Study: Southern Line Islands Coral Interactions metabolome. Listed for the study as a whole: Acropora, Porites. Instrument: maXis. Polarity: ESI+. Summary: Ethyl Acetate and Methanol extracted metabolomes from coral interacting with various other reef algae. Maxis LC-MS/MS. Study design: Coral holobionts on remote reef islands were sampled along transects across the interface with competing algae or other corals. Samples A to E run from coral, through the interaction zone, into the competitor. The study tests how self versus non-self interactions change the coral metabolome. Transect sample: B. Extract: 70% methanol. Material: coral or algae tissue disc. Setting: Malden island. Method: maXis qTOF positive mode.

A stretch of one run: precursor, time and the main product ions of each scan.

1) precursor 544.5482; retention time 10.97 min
Mass: 542.5601 542.4199 541.4227 181.0882 191.0727 257.1559 289.0538 508.2906 123.1178 307.1458 127.1116 247.1785 252.7861 262.0399 147.0767 279.1876 205.1126 230.2376 231.1384 376.2098 487.3052 503.3845
Intensity: 100 99 81 74 62 62 59 57 56 56 54 54 54 54 53 53 52 52 52 52 52 52

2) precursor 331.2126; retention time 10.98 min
Mass: 331.2077 123.1181 165.0973 123.0475 235.0864 103.9554 115.0592 315.1318 259.1521 268.2727 275.1161 273.1060 277.1534 164.1014 240.2832 329.1910 108.0867 179.0652 271.1230 167.0903 264.1227 283.1497
Intensity: 100 10 10 9 8 8 8 8 8 8 8 7 7 7 7 7 7 6 6 6 5 5

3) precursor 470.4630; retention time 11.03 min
Mass: 116.0693 340.3179 298.3077 358.3321 280.3000 467.5382 228.1956 359.3362 281.3010 467.8148 282.3134 341.3241 403.3084 180.8650 322.3061 123.0410 147.1183 279.1920 405.2567 163.0147 111.1142 172.1220
Intensity: 100 72 47 43 41 37 36 25 23 20 19 19 18 16 15 15 15 14 14 14 13 13

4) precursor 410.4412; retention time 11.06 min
Mass: 410.4359 158.1536 306.2519 320.1752 210.1420 252.1283 97.0897 123.1178 372.8855 203.1810 239.1250 270.2315 306.1892 351.2018 313.2260 173.0805 184.0717 267.2298 274.0764 182.0923 225.1112 193.0490
Intensity: 100 43 18 16 16 15 15 15 15 15 15 15 15 15 14 13 13 13 13 13 13 13

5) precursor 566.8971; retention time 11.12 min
Mass: 226.9517 158.9645 564.3876 565.3666 284.2989 563.3721 366.9175 565.3469 565.3365 282.3131 228.2357 228.9550 319.1783 510.5551 130.1579 321.0835 285.2857 547.6042 420.2643 187.0013 235.1276 280.1688
Intensity: 100 49 27 16 16 14 14 14 13 12 9 9 9 9 8 8 8 8 8 7 7 7

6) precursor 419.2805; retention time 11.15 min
Mass: 419.2761 417.3016 359.2570 263.1612 251.1288 329.1613 417.2542 235.1339 301.2179 416.2870 417.4370 116.0504 166.0532 332.3176 366.3036 403.2497 221.1196 309.2083 329.2191 263.1224 362.2310 319.1837
Intensity: 100 24 15 14 14 11 11 10 10 10 10 9 9 9 9 9 9 9 9 8 8 8

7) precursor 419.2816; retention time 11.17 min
Mass: 417.2583 359.2519 417.3717 305.2068 417.2906 112.0266 177.0496 233.1497 238.1174 114.0963 347.2953 351.1895 417.1950 199.8253 219.1055 263.1147 279.1220 375.2465 136.9953 401.2518 207.1294 237.1049
Intensity: 100 79 56 52 49 46 46 43 42 41 41 41 41 40 40 40 40 40 39 39 38 38

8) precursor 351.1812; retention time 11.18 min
Mass: 349.1919 291.1583 109.0989 351.1812 261.1876 265.1752 261.1393 349.1225 159.1046 290.1454 293.1671 181.0791 187.8885 221.1815 281.1273 349.2862 275.1130 209.0737 293.1367 135.9861 154.9695 221.1164
Intensity: 100 69 67 62 56 56 54 54 53 47 46 44 44 44 44 43 42 40 40 38 37 36

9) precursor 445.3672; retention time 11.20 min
Mass: 445.3627 226.9536 443.3056 296.7592 249.1353 106.9501 391.2292 107.9639 231.1508 377.2263 207.0952 248.0965 303.1465 319.1366 425.2372 123.0400 204.1442 215.1164 239.8923 291.1482 309.1606 401.2750
Intensity: 100 68 58 37 34 31 31 30 30 30 29 28 28 28 28 28 27 27 27 27 27 26

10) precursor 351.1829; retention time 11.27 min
Mass: 349.1844 351.1779 193.0828 291.1564 111.0785 349.2215 219.0936 285.1796 121.0663 121.0999 144.1064 115.0741 163.0716 182.1197 123.0850 295.1879 97.1037 277.1667 223.1007 149.0217 192.9832 253.1065
Intensity: 100 68 64 57 55 54 53 49 48 45 45 44 44 44 42 42 39 37 36 35 35 35

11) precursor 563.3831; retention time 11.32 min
Mass: 226.9499 284.2906 158.9624 561.3474 560.4894 506.5641 561.4457 501.3693 137.0530 305.2390 487.4322 195.0979 295.1526 197.0768 90.9782 125.0198 258.1461 285.2970 561.5015 307.1700 123.1089 239.1926
Intensity: 100 34 34 28 23 22 22 18 15 14 14 13 12 11 11 11 11 11 11 10 10 10

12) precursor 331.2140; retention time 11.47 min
Mass: 331.2097 261.1094 163.0729 109.1086 121.0988 147.1156 318.1917 162.0654 219.1347 276.1039 329.1976 235.1198 147.1904 241.0777 112.0791 176.0417 189.1289 191.0663 273.1352 319.3466 316.2633 275.1357
Intensity: 100 14 11 11 10 9 8 8 8 8 8 7 7 7 6 6 6 6 6 6 6 4

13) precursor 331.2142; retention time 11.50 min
Mass: 111.0489 139.0902 207.2126 271.1029 124.0827 171.1146 203.1103 257.1403 284.1147 252.7611 119.0837 261.0809 134.0939 199.0936 240.2685 227.0297 171.0886 329.1843 181.0707 276.1202 276.0177 232.2232
Intensity: 100 86 83 83 75 73 71 71 71 69 68 61 59 56 56 53 51 51 49 37 29 22

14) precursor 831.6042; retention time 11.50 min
Mass: 522.5912 420.8872 523.5984 352.9029 829.7323 828.5495 226.9468 173.0798 362.9309 365.1819 799.0040 829.6623 223.0944 696.9521 407.2053 545.5106 473.3303 508.5560 593.3942 172.1173 133.0795 463.3805
Intensity: 100 47 42 34 34 33 31 30 26 25 23 23 21 21 20 20 20 20 20 19 19 19

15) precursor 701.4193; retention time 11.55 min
Mass: 226.9500 362.9255 368.7130 699.4789 158.9627 699.5695 227.9563 521.2249 294.9434 699.4230 430.9109 369.6996 492.7831 494.1360 671.9963 699.6097 193.0856 686.4356 211.0351 236.1404 362.8244 663.5256
Intensity: 100 60 30 29 26 26 24 22 22 21 21 17 17 16 15 15 14 14 14 14 14 14

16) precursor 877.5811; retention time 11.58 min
Mass: 215.1269 217.1043 216.1300 217.1353 213.1095 218.1073 212.1194 685.4423 237.1641 526.4520 71.0733 169.1763 212.2000 218.2043 571.9377 219.0298 385.1635 196.7739 226.9400 729.3982 214.8612 216.9213
Intensity: 100 33 20 10 10 9 6 6 4 4 4 4 4 4 4 3 3 3 3 3 3 3

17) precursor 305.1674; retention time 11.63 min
Mass: 305.1699 262.1231 143.0463 303.1531 163.1073 258.1841 206.1186 249.1878 235.1370 245.1295
Intensity: 100 31 30 27 24 24 23 23 19 19

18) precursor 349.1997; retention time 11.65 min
Mass: 347.1984 275.1313 223.1278 289.2581 331.1807 194.0856 292.1494 303.2028 163.0733 291.1501 322.1813 347.2549 132.0807 179.0975 291.2292 157.0005 289.1347 179.0655 161.0514 160.9756 164.0915 293.1674
Intensity: 100 71 55 55 55 54 52 52 49 49 49 49 45 44 44 43 43 42 41 40 38 37

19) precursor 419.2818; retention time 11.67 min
Mass: 419.2766 417.2957 417.2498 249.1489 293.1360 138.0342 359.2634 315.3236 401.2009 361.2867 139.0744 161.1046 277.1410 374.2457 205.1273 289.0927 313.2066 214.0797 350.1580 334.2789 149.0586 263.1637
Intensity: 100 27 20 15 14 12 12 11 11 11 10 10 10 10 10 10 10 10 10 10 9 9

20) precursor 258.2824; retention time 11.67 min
Mass: 178.9921 109.9928 189.0885 256.3068 256.2078 188.1482 211.9939 91.9342 188.9955 213.1401 188.9763 256.1402 179.0844 173.0815 111.0746
Intensity: 100 63 46 46 45 44 43 36 35 35 34 29 20 13 9

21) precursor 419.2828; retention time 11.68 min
Mass: 419.2787 417.2994 417.2607 403.3164 371.2444 257.1317 329.2036 195.1019 277.1807 329.1711 115.0402 357.1833 289.1432 123.0407 149.1411 209.0779 209.1288 221.1079 275.1597 352.1569 305.1087 359.2598
Intensity: 100 31 26 23 20 18 17 16 16 15 15 14 14 14 14 14 14 13 13 13 13 13

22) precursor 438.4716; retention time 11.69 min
Mass: 438.4686 172.1191 108.9702 284.2883 162.0634 124.0455 310.3563 165.1655 297.2713 195.1019 209.0798 109.1003 197.0738 371.1808 127.1167 288.1863 372.2191 436.4494 171.1179 323.1826 419.4102 99.1187
Intensity: 100 20 17 15 14 13 13 13 13 12 12 12 12 12 11 11 11 11 11 11 11 11

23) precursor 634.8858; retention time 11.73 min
Mass: 226.9495 158.9630 631.5051 227.9504 351.1844 632.4997 294.9371 195.0985 177.0809 632.4092 85.0913 200.1234 575.5865 253.1054 632.5356 459.4135 196.8483 313.3288 347.2911 362.9341 522.6065 365.0491
Intensity: 100 33 18 17 12 11 9 8 7 7 7 7 7 7 7 6 6 6 6 6 6 6

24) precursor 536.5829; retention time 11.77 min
Mass: 536.5773 282.3155 254.2842 520.5800 270.3176 533.3383 213.1106 298.3143 534.3867 474.3929 534.6028 277.1338 362.2486 533.8096 515.9900 534.2742 252.2778 268.3082 283.2706 283.3249 534.3350 476.4064
Intensity: 100 59 54 37 36 36 36 36 32 31 29 27 27 27 26 24 23 23 23 23 23 23

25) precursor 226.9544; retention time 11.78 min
Mass: 197.1035 199.1166 212.1003 150.9741 146.0842 210.1136
Intensity: 100 100 77 68 58 18

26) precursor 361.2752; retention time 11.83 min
Mass: 158.9607 361.2719 359.2029 128.1392 226.9519 178.9967 296.0941 301.1382 259.1644 359.2310 307.2247 314.2062 303.1150 307.1235 317.2051 345.1759 265.1097 149.1137 295.1873 209.0732 235.1012 256.2696
Intensity: 100 55 44 33 33 31 31 31 29 29 28 28 27 27 27 26 25 24 24 24 24 24

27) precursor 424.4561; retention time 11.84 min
Mass: 424.4524 291.1252 172.1663 195.0992 291.1634 112.1190 313.1839 163.1515 252.1348 311.1408 323.1525 347.2572 205.0465 376.3220 355.1384 109.1036 207.1409 319.1506 363.2104 123.0433 163.0727 219.1020
Intensity: 100 45 39 33 31 29 27 26 25 25 25 25 24 24 23 23 23 23 23 22 22 22

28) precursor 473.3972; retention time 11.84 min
Mass: 473.3921 471.3721 193.0824 471.2683 277.1131 409.2479 116.0526 222.1054 231.1446 335.1773 471.3043 132.9876 225.1114 315.1913 415.2143 118.0522 317.2086 387.2755 413.3368 438.7888 109.1009 123.0384
Intensity: 100 33 32 28 23 21 20 19 18 18 18 18 17 17 17 17 16 16 16 16 16 16

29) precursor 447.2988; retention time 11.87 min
Mass: 447.2928 445.3694 445.3282 445.2749 387.2525 444.3142 387.2753 176.0761 235.1412 216.9189 277.1377 295.1672 431.3267 191.0636 235.0985 403.1553 142.0589 156.0810 125.0174 207.1326 291.1155 211.0610
Intensity: 100 22 20 13 7 6 6 6 5 5 5 5 5 5 5 5 5 5 5 5 5 5

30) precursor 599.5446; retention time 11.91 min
Mass: 226.9521 597.3406 597.5247 493.5537 389.2502 597.3985 282.3138 597.4421 445.3720 353.2024 597.4351 152.1551 359.2541 423.2000 253.1429 492.5508 375.2756 383.1408 557.3635 450.4562 123.0430 151.1464
Intensity: 100 64 62 57 42 41 38 37 34 30 30 29 29 29 29 29 28 28 28 27 27 26

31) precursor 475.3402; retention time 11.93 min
Mass: 473.3896 473.3281 473.3394 473.3534 473.2576 347.1812 279.1759 415.2797 177.1639 275.0939 334.7850 307.1915 413.3405 293.1372 442.2500 193.0792 291.2286 332.2334 340.1891 347.3073 318.7364 361.3220
Intensity: 100 87 86 56 46 41 35 34 33 33 33 32 32 31 31 30 30 30 30 30 30 30

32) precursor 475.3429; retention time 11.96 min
Mass: 473.3572 473.3994 415.3584 387.3147 137.0677 345.2084 179.1090 337.1735 413.3362 388.3386 271.1017 275.0584 372.9812 107.0758 251.1297 265.2480 291.2397 303.1626 321.1226 360.2192 134.1019 277.2049
Intensity: 100 64 55 53 38 37 35 33 33 33 31 31 31 30 30 30 30 30 30 30 29 29

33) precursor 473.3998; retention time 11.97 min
Mass: 473.3974 471.3040 471.3833 172.1208 123.0415 163.2035 340.0430 418.3747 219.0977 457.3759 239.2008 317.2277 119.0823 281.1690 413.2751 167.1015 296.9154 329.2985 192.0729 261.1245 277.1814 221.1174
Intensity: 100 74 50 30 29 23 23 22 21 21 21 21 20 19 19 19 19 19 19 19 19 18

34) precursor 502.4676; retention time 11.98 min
Mass: 123.0459 158.9632 500.5204 445.3334 485.3947 500.3851 218.1119 417.3365 431.3443 165.1109 133.1010 256.7560 293.2128 441.3131 181.0853 231.0979 231.1311 476.8040 139.0372 289.1813 441.2720 235.1263
Intensity: 100 92 79 75 70 66 62 62 62 61 58 58 57 57 53 53 53 53 52 52 52 51

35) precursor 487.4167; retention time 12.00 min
Mass: 487.4107 485.3958 216.9196 485.2814 485.3564 429.3345 431.3510 431.3139 359.2549 153.0529 484.7798 123.0439 423.1764 215.1355 181.0846 237.1665 257.1347 347.2195 484.2935 226.9487 291.2383 441.3414
Intensity: 100 38 27 25 24 22 21 21 20 19 16 16 16 15 15 15 15 15 15 14 14 14

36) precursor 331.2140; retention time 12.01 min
Mass: 329.1932 95.0884 322.7743 241.2697 273.1063 241.1306 194.0937 123.0819 207.8754 188.1424 240.2599 229.1012 268.1654 197.0748 273.1523 157.0802 275.1626 106.0644 288.7740 299.1475 193.0747 279.0489
Intensity: 100 54 45 40 40 39 36 35 34 33 32 30 30 29 27 24 19 17 15 12 11 5

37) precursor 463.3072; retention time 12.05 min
Mass: 463.3007 461.2715 461.3204 123.0423 140.0831 231.1094 397.2003 181.1572 195.0602 171.0769 235.1314 275.1389 104.9932 186.0872 313.1924 399.3412 415.2833 196.0580 353.1288 319.1557 280.2010 293.1720
Intensity: 100 33 26 24 13 12 11 11 11 11 11 10 10 10 10 10 10 10 10 10 9 9

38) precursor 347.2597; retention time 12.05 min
Mass: 214.1786 290.1460 313.1537 123.0390 345.2013 180.0765 171.0633 123.1141 259.1688 111.0410 331.2254 193.0778 259.0534 288.1762 289.1095 303.1442 347.2567 235.0931 187.1231 345.1871 207.0960 291.1574
Intensity: 100 94 92 90 90 88 85 83 83 79 79 71 71 69 69 69 69 65 62 60 56 56

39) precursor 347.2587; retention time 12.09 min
Mass: 345.1624 345.2218 277.1075 285.1699 288.1624 290.1829 273.1686 249.1171 213.1078 261.1749 209.0756 299.1855 331.1888 161.0943 192.1384 291.1516 225.1032 123.0918 345.2000 179.1454 239.1229 127.0358
Intensity: 100 52 47 47 46 46 45 43 42 42 41 41 41 40 40 40 39 38 38 37 37 36

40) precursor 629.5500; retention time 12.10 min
Mass: 627.6066 627.5590 629.5430 226.9529 627.4477 485.3584 403.3479 571.5028 376.3392 627.3171 158.9642 626.6406 541.5348 362.9120 100.8680 242.9216 279.1991 307.2014 309.0005 429.1917 319.1541 359.0021
Intensity: 100 98 85 49 49 42 33 32 31 30 28 27 25 24 24 24 24 23 23 23 22 22

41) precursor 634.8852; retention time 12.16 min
Mass: 226.9505 158.9630 362.9207 294.9394 631.5222 631.4623 571.3100 109.0994 291.1247 159.9663 309.1216 632.4232 424.4611 451.6599 376.2637 465.2453 632.5641 239.1280 338.3357 506.1433 528.4775 632.3012
Intensity: 100 14 13 11 7 7 6 6 5 5 5 5 5 5 5 5 5 5 5 5 5 5

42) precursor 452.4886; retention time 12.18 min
Mass: 256.2628 254.2827 228.2315 226.2482 180.9850 178.9882 315.1980 230.2505 284.2923 450.2946 235.0989 315.1499 188.9842 123.0984 209.1142 308.1684 450.1890 223.0941 121.0599 97.1017 215.0822 277.1884
Intensity: 100 63 54 51 47 44 44 41 40 40 39 39 31 31 29 29 29 28 28 27 27 27

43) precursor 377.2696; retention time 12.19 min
Mass: 375.2307 123.0410 361.2136 195.1795 147.1135 317.2021 315.2514 165.0873 188.0524 322.3633 319.1923 203.0995 319.2248 357.2243 90.9729 201.0878 251.1159 321.1317 200.7775 263.1245 375.1388 357.1453
Intensity: 100 49 44 29 27 27 25 25 25 25 24 23 23 23 23 22 22 22 22 22 22 21

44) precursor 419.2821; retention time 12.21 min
Mass: 417.2890 417.2030 293.1364 316.1930 349.1883 417.3225 249.1233 97.0626 319.1551 361.2335 417.0407 353.1506 108.0495 191.0651 319.1982 352.1452 171.0682 179.0974 275.1664 353.2815 155.0697 315.2382
Intensity: 100 39 38 38 37 37 32 27 26 26 26 26 25 25 25 25 25 25 25 25 24 24

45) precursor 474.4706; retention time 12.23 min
Mass: 474.4678 165.0868 123.0407 363.2524 158.9638 472.3353 116.0522 429.3307 413.3411 417.3451 267.1099 303.1152 130.0662 371.1684 411.9342 190.0962 203.1136 249.1290 319.1914 387.2812 163.0702 193.1268
Intensity: 100 84 77 55 51 50 48 48 47 42 40 38 37 37 37 36 36 36 36 36 35 35

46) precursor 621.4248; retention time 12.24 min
Mass: 621.4191 226.9548 492.5510 619.3854 619.3141 520.5753 335.1550 255.2887 254.2819 618.4802 349.1974 377.2727 494.5734 336.1469 185.1184 317.1805 534.6042 451.2842 144.0035 315.1774 583.4006 419.2334
Intensity: 100 47 43 39 33 31 29 29 27 24 23 20 20 19 18 18 18 18 18 17 17 17

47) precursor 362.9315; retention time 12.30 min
Mass: 361.2715 158.9641 361.2295 226.9517 90.9775 361.1838 165.0926 303.1695 305.2285 360.3917 191.0587 306.2083 255.1187 319.1434 260.1727 193.0501 292.1633 123.0401 137.0610 182.0450 235.1294 277.2105
Intensity: 100 64 59 29 18 15 13 13 12 12 11 11 11 11 10 10 10 9 9 9 9 9

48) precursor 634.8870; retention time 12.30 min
Mass: 226.9500 362.9282 430.9112 566.8928 294.9428 158.9655 431.9141 569.3122 632.5448 631.4229 227.9553 631.5269 632.5853 498.9088 633.3692 363.9332 631.3867 631.4602 375.2897 633.3352 335.2220 377.2974
Intensity: 100 70 45 22 22 17 16 15 14 13 13 13 13 12 12 11 11 11 10 10 9 9

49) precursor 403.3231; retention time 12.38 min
Mass: 403.3223 401.2726 181.0859 345.1641 231.1004 401.3038 233.1199 253.0847 340.3542 125.0963 234.1207 319.1238 109.1033 277.1045 171.0972 257.1447 318.2108 329.1530 345.2384 123.0567 184.0755 217.0809
Intensity: 100 69 53 50 44 41 38 34 32 31 31 31 30 30 29 29 29 29 29 29 29 29

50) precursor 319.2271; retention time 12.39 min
Mass: 195.1436 104.9911 191.1081 249.1582 84.9080 175.1535 263.1571 209.1518 213.1196 203.1083 317.1989 233.1136 259.1815 184.1158 261.1880 127.1122 302.1573
Intensity: 100 85 77 74 72 72 66 64 64 60 57 55 55 42 30 26 19

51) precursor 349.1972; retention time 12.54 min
Mass: 347.2048 347.2521 195.1076 212.0316 347.1330 301.1616 177.0835 189.1598 261.1810 291.1578 306.1737 307.1880 225.0738 316.1796 333.2100 127.0405 347.1664 149.0999 289.1425 303.1894 331.1967 123.0407
Intensity: 100 70 58 55 52 48 46 46 46 46 46 46 45 45 45 44 44 43 43 43 42 41

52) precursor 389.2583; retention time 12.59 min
Mass: 387.2174 331.1310 275.1291 279.1980 329.1978 301.1581 194.0856 371.2249 261.1461 301.1960 136.1140 387.2332 246.1199 327.2166 279.1655 224.0385 123.0818 189.0883 251.1317 347.1844 261.1847 289.1566
Intensity: 100 92 66 59 57 56 55 51 48 48 47 47 46 46 45 44 41 41 40 40 39 39

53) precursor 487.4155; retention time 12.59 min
Mass: 485.3883 401.3257 429.2166 123.1184 193.0820 226.9490 277.1075 427.3425 191.1080 235.0960 171.1074 135.0433 193.1052 165.1308 391.2131 151.0356 428.2852 468.1757 231.1061 280.9975 291.2486 419.3024
Intensity: 100 84 75 72 69 64 61 57 56 55 53 51 51 50 50 49 49 49 48 47 47 47

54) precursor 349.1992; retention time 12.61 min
Mass: 347.1729 203.1105 237.0710 347.2689 292.1657 221.1310 293.1440 137.0930 193.0771 107.0668 137.0557 347.1303 185.0834 123.0386 309.2344 288.1246 292.1283 292.2304 121.0488 144.0084 291.1624 347.2006
Intensity: 100 47 46 45 43 42 41 39 39 38 38 35 34 33 33 32 32 32 32 31 30 30

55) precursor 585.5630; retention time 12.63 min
Mass: 585.5559 583.5437 226.9534 582.3925 583.3620 583.4680 583.4056 242.9243 582.8801 158.9633 583.9374 457.3943 254.2785 451.2608 243.9459 360.2400 381.2037 487.4036 197.1167 324.9772 431.3822 565.3480
Intensity: 100 39 26 24 22 17 16 15 14 13 13 12 12 11 10 9 9 9 9 9 9 9

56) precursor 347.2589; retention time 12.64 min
Mass: 345.1808 209.8746 120.0830 211.0961 203.1051 273.1688 125.0159 132.9857 190.9373 217.1010 293.1366 165.0974 233.1163 249.1104 261.1555 345.1898 157.0652 303.1922 290.1523 347.2580 139.0671 147.0434
Intensity: 100 90 87 78 76 69 67 67 67 64 63 60 60 60 60 60 58 58 57 57 55 54

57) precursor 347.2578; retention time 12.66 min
Mass: 345.1929 109.1044 261.1396 289.1904 259.1301 102.1272 221.1166 147.1376 289.1295 301.1407 287.1902 316.6924 347.2599 123.0764 135.0410 177.0895 191.8792 207.0901 249.0763 345.1625 107.0815 275.1496
Intensity: 100 82 73 68 53 52 52 51 51 51 49 49 48 46 45 45 42 41 41 41 36 36

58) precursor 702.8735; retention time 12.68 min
Mass: 226.9518 362.9234 158.9635 699.6209 375.2567 294.9374 699.5789 699.5936 637.5547 700.6204 363.1745 375.2086 430.9135 565.2897 237.1473 699.4448 139.0738 227.9673 510.5282 265.1389 585.5558 448.2871
Intensity: 100 36 17 14 12 12 9 9 9 8 8 7 7 7 7 7 7 7 7 7 7 6

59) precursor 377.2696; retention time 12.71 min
Mass: 375.2433 377.2665 375.2043 226.9525 226.1227 165.0859 106.9600 263.1795 305.2127 149.0681 323.1465 193.0831 161.1246 317.1635 315.1642 357.1933 375.2928 258.0738 233.1590 249.1046 293.1640 315.2591
Intensity: 100 59 53 43 30 28 28 27 26 26 26 25 25 25 24 24 24 23 23 23 23 23

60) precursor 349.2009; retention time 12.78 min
Mass: 347.2054 117.1394 219.0938 287.1157 123.0400 277.1735 134.0965 175.1111 179.1026 293.1405 139.0694 141.0692 305.1325 123.0741 167.0647 305.2159 249.1138 319.1551 165.1332 223.0919 331.1906 52.0827
Intensity: 100 46 45 42 41 41 40 39 39 38 37 37 37 36 35 34 33 33 32 32 32 31

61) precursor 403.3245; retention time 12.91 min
Mass: 401.2963 313.1907 331.2067 345.2057 291.1590 158.9711 231.0990 273.1556 373.8701 319.1433 347.1551 123.1158 184.9774 275.1218 284.1244 401.2145 259.1514 178.1577 263.1557 333.1971 333.2661 385.2438
Intensity: 100 72 58 58 51 47 47 47 45 44 44 43 43 42 42 41 41 39 39 39 39 39

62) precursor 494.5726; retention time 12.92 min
Mass: 494.5665 226.9511 158.9622 492.3206 254.2508 491.2680 491.3008 491.2245 157.0875 426.2191 255.1593 362.9304 491.8026 267.2013 449.2617 492.2522 128.9540 492.5576 278.0222 450.4860 351.2004 262.8594
Intensity: 100 35 18 11 10 9 9 8 8 7 7 7 7 7 7 7 6 6 6 6 6 6

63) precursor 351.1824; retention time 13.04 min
Mass: 349.1886 125.1137 237.1109 289.2102 111.0721 173.1307 136.0951 227.1260 221.1246 181.1031 293.1390 135.0962 293.2078 251.1533 291.1087 123.0408 185.8397 133.0613 247.1228 289.1831 182.0847 349.2598
Intensity: 100 51 50 45 44 43 40 39 38 38 38 37 37 36 36 34 33 32 32 32 29 28
